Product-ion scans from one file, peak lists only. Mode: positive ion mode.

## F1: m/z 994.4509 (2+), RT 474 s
754.5379	1.00
695.4661	0.33
1221.8512	0.13
525.2526	0.10
546.3176	0.09
407.3877	0.08
360.9689	0.08
218.6229	0.07
146.9822	0.05

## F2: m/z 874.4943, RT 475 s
754.5338	1.00
571.4709	0.54
695.4601	0.47
146.9819	0.35
86.0964	0.17
486.8429	0.10
283.0190	0.09
696.8826	0.09
549.8573	0.08
375.4136	0.08
408.1873	0.07

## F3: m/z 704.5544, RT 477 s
184.0736	1.00

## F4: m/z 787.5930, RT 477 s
184.0734	1.00
185.0771	0.32
603.5350	0.30
186.0780	0.25

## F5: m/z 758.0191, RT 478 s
184.0734	1.00

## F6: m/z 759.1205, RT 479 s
184.0734	1.00
185.0769	0.05

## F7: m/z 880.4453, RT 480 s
760.4863	1.00
546.9545	0.06
115.1138	0.06
115.1054	0.06
315.9501	0.05

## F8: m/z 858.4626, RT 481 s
760.4875	1.00
686.5233	0.06
553.7538	0.05
305.0949	0.05
92.0418	0.05

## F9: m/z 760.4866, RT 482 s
184.0735	1.00
185.0769	0.21
186.0779	0.07

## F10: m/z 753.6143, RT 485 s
184.0734	1.00

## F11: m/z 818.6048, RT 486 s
184.0736	1.00

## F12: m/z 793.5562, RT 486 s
184.0734	1.00
652.5378	0.38
185.0766	0.09

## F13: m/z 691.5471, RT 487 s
184.0733	1.00
550.4913	0.59
185.0769	0.14
313.2739	0.05
549.4925	0.04

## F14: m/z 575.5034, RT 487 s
575.5033	1.00
83.0856	0.17
305.9561	0.16
69.0705	0.16
516.1799	0.16
413.7506	0.14
222.9366	0.14
123.1180	0.13
434.2491	0.13
128.0167	0.13
87.9910	0.12
176.1011	0.12
223.7873	0.12

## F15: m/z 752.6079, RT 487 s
184.0735	1.00

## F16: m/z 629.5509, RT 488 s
629.5442	1.00
556.8640	0.30
296.2719	0.29
341.3042	0.27

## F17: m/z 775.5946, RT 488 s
146.9818	1.00
592.5297	0.80
716.5251	0.49
775.5873	0.34
570.5460	0.29
86.0966	0.29
184.0736	0.09

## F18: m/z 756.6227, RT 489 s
184.0735	1.00
185.0771	0.32
186.0782	0.24
756.6196	0.05

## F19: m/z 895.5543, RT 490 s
775.5897	1.00
592.5278	0.77
716.5123	0.71
146.9828	0.23
680.6927	0.18
487.7617	0.17
158.8036	0.16
186.0271	0.16
510.1766	0.16
309.3322	0.15

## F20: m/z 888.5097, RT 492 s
768.5471	1.00
709.4763	0.39
585.4844	0.38
146.9818	0.36
774.2480	0.26
776.6917	0.22
257.2910	0.19
577.1195	0.18
164.8890	0.18
308.0482	0.17

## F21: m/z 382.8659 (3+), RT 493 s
284.8891	1.00
164.9302	0.66
266.8785	0.40
262.9072	0.19
142.9483	0.08
244.8967	0.06
364.8555	0.05

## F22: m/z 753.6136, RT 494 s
184.0735	1.00

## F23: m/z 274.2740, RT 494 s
274.2742	1.00
91.3749	0.03
255.0468	0.01

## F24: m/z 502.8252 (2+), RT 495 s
386.8369	1.00
284.8886	0.63
404.8467	0.57
88.1121	0.34
164.9305	0.26
368.8249	0.23
266.8784	0.15
306.8692	0.10
872.7248	0.05
273.6924	0.05
290.0591	0.05
986.5637	0.05
790.6403	0.05
218.0195	0.05
223.3899	0.05
812.1793	0.04
738.1146	0.04
84.9936	0.04
77.4167	0.04
88.5067	0.04

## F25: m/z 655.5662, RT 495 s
655.5646	1.00
95.0856	0.27
71.0857	0.17
193.0348	0.13
164.9067	0.12
591.0939	0.12
150.0091	0.12
69.0935	0.11
57.0702	0.10
60.0600	0.10
110.0406	0.10

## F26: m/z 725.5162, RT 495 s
725.5179	1.00
497.3117	0.06
391.2765	0.05
469.2710	0.04
453.5017	0.04
651.7462	0.04
319.0519	0.04
326.8786	0.04
63.9335	0.03
132.8375	0.03

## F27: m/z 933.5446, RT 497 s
286.9907	1.00
933.5468	0.77
526.8223	0.06
483.5051	0.05
653.4154	0.05
656.5701	0.05
305.0005	0.05
897.2618	0.05
88.9469	0.05
295.1373	0.04

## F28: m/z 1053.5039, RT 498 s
933.5453	1.00
286.9895	0.56
345.7855	0.06
924.5008	0.06
630.4292	0.06
571.1838	0.05
205.9305	0.05
225.0265	0.05

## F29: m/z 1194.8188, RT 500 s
563.2279	1.00
619.2898	0.64
731.4128	0.62
729.2838	0.55
675.3491	0.51
785.3467	0.40
219.1751	0.21
787.4672	0.20
296.9217	0.14
767.3338	0.14
165.8818	0.12
833.3759	0.12
382.9454	0.11

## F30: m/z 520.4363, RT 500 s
177.0546	1.00
184.0734	0.36
233.1171	0.15
57.0703	0.05
71.0858	0.05

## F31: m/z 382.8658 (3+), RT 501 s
284.8888	1.00
164.9300	0.64
266.8784	0.43
262.9069	0.18
142.9481	0.09
364.8567	0.06
244.8956	0.06

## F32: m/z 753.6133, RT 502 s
184.0734	1.00

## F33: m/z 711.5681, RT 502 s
570.5469	1.00
387.8189	0.05

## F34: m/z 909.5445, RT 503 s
286.9898	1.00
909.5395	0.63
368.3647	0.06
478.1391	0.05
878.1238	0.05
583.4819	0.05

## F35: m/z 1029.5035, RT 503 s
909.5494	1.00
286.9902	0.59
1029.5031	0.10
546.3496	0.06
600.9163	0.06
200.1768	0.06
356.0262	0.06

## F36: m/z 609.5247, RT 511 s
355.0712	1.00
79.0546	0.88
391.7870	0.78
234.7377	0.78
390.4153	0.71
173.9009	0.70
90.9812	0.60

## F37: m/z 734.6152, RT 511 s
184.0733	1.00

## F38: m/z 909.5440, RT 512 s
286.9900	1.00
909.5374	0.62
495.3898	0.11
552.8613	0.10
218.7558	0.10
414.2019	0.10
217.9727	0.09
79.8932	0.08

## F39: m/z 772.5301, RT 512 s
184.0733	1.00

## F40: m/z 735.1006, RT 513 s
184.0733	1.00
185.0768	0.05

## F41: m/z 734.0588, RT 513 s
184.0733	1.00

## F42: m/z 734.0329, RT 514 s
184.0733	1.00

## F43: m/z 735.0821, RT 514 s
184.0734	1.00
185.0769	0.04

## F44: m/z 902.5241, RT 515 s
782.5656	1.00
599.5025	0.52
723.4988	0.47
146.9819	0.45
86.0965	0.21
202.0203	0.06
581.4955	0.06
79.9357	0.05

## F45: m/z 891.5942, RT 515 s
631.5667	1.00
184.0737	0.47
97.1013	0.05
81.0700	0.04
95.0854	0.04
600.0524	0.04
135.8830	0.04

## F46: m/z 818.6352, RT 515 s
184.0734	1.00
760.5801	0.08

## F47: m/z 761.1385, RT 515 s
184.0734	1.00
185.0769	0.05

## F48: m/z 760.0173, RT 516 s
184.0734	1.00

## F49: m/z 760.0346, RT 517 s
184.0734	1.00

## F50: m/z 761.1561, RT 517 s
184.0734	1.00
185.0769	0.05

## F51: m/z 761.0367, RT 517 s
184.0734	1.00
185.0769	0.05

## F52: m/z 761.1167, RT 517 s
184.0731	1.00
185.0766	0.05

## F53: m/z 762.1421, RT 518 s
184.0734	1.00
185.0769	0.16

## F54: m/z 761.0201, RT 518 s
184.0734	1.00
185.0769	0.04

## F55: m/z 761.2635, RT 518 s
184.0734	1.00
185.0769	0.05

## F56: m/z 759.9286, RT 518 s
184.0733	1.00

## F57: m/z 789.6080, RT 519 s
605.5508	1.00
184.0735	0.79
185.0769	0.25
186.0782	0.18
95.0857	0.06
265.2523	0.05
81.0701	0.05
109.1012	0.04

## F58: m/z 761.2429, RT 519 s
184.0735	1.00
185.0769	0.06

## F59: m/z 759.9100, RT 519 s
184.0735	1.00

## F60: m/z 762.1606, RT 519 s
184.0734	1.00
185.0769	0.16

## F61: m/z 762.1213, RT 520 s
184.0734	1.00
185.0769	0.16

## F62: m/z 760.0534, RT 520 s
184.0735	1.00

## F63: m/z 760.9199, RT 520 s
184.0734	1.00

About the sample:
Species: Homo sapiens
MS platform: Thermo Q Exactive Orbitrap
Study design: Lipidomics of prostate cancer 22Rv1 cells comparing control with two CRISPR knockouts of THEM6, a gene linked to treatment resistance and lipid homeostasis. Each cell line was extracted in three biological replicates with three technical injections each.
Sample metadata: material: prostate cancer cells; extract: butanol-methanol 1:1; genotype: wild type control; strain: 22Rv1; condition: 22rv1_CTL
Dataset: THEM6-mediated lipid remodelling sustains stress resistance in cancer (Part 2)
